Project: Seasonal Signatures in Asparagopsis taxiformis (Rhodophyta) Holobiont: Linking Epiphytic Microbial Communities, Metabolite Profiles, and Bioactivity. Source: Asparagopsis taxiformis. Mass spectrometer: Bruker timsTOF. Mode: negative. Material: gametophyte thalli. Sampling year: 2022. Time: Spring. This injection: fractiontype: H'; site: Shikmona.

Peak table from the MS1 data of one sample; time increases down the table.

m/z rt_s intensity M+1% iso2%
502.3540 541 3.2e3 - -
699.3860 541 2.6e3 - -
356.2816 541 2.3e3 - -
655.4083 541 2.0e3 - -
751.4597 541 1.4e3 - -
254.2207 541 1.3e3 - -
411.1698 543 3.1e3 - -
761.4527 543 3.0e3 - -
781.4566 543 2.7e3 54 -
425.1853 543 1.9e3 - -
505.3357 543 1.9e3 - -
799.4639 545 4.8e3 49 -
595.1973 545 2.5e3 - -
379.2857 545 1.9e3 - -
763.4431 545 1.8e3 - -
653.3774 545 1.4e3 - -
442.3538 547 5.0e3 - -
435.3112 547 4.7e3 - -
671.4291 547 3.2e3 - -
629.4023 547 2.6e3 - -
299.0448 547 1.2e3 - -
830.4788 547 1.2e3 - -
587.4534 549 5.8e3 - -
837.4804 549 4.8e3 46 -
331.0574 549 4.3e3 - -
689.5208 549 3.7e3 52 -
349.2366 549 3.6e3 - -
647.4190 549 2.8e3 - -
281.5834 549 2.7e3 - -
363.2523 549 2.7e3 - -
410.2660 549 2.6e3 - -
281.6595 549 2.6e3 - -
281.5964 549 2.6e3 - -
632.4593 549 2.4e3 - -
676.4369 549 2.3e3 - -
923.8271 549 2.3e3 - -
381.2282 549 2.0e3 - -
281.7660 549 1.9e3 - -
297.2638 549 1.7e3 - -
432.2482 553 6.0e3 - -
787.4685 553 5.7e3 48 -
121.0295 553 4.5e3 - -
437.3634 553 4.2e3 - -
179.0564 553 2.7e3 - -
983.4058 553 2.2e3 - -
624.4220 553 2.0e3 - -
628.4238 553 1.9e3 - -
367.3223 553 1.3e3 - -
594.4196 554 5.2e3 - -
483.3688 554 4.2e3 - -
469.3530 554 3.8e3 - -
801.4787 554 3.6e3 43 -
785.4830 554 3.1e3 - -
869.5103 554 2.6e3 - -
447.2380 554 2.2e3 - -
537.3799 554 1.7e3 - -
196.9018 554 1.3e3 - -
684.4871 556 3.1e3 - -
601.4148 556 1.6e3 - -
451.3427 558 4.5e3 - -
169.0870 558 4.2e3 - -
473.3044 558 4.1e3 - -
440.3745 558 3.2e3 - -
431.3528 558 2.7e3 - -
708.3713 558 2.2e3 - -
300.2628 558 2.1e3 - -
381.3370 558 2.0e3 - -
866.5906 558 1.7e3 - -
218.8310 558 1.4e3 - -
122.9696 560 6.0e3 - -
606.4411 560 5.0e3 - -
183.1028 560 5.0e3 - -
665.4274 560 4.6e3 - -
455.2717 560 2.8e3 - -
688.4378 560 2.7e3 63 -
823.5209 560 2.7e3 - -
497.3459 560 2.0e3 - -
786.4873 560 1.8e3 - -
690.4478 560 1.7e3 - -
821.5051 560 1.3e3 - -
754.3580 562 3.5e3 - -
441.3378 562 2.9e3 - -
873.3912 562 1.2e3 - -
545.3885 564 5.0e3 - -
845.5020 564 4.0e3 - -
736.4024 564 2.7e3 - -
831.4889 564 2.0e3 - -
871.5205 564 1.8e3 - -
827.4923 564 1.6e3 - -
345.2821 564 1.5e3 - -
745.4298 564 1.4e3 - -
703.4544 564 1.4e3 - -
743.6408 566 5.2e3 - -
485.3489 566 4.9e3 29 -
618.4425 566 4.8e3 - -
829.4747 566 2.7e3 59 -
629.4791 566 2.7e3 49 -
282.2802 566 2.7e3 - -
453.3581 566 2.6e3 - -
309.2433 566 1.9e3 - -
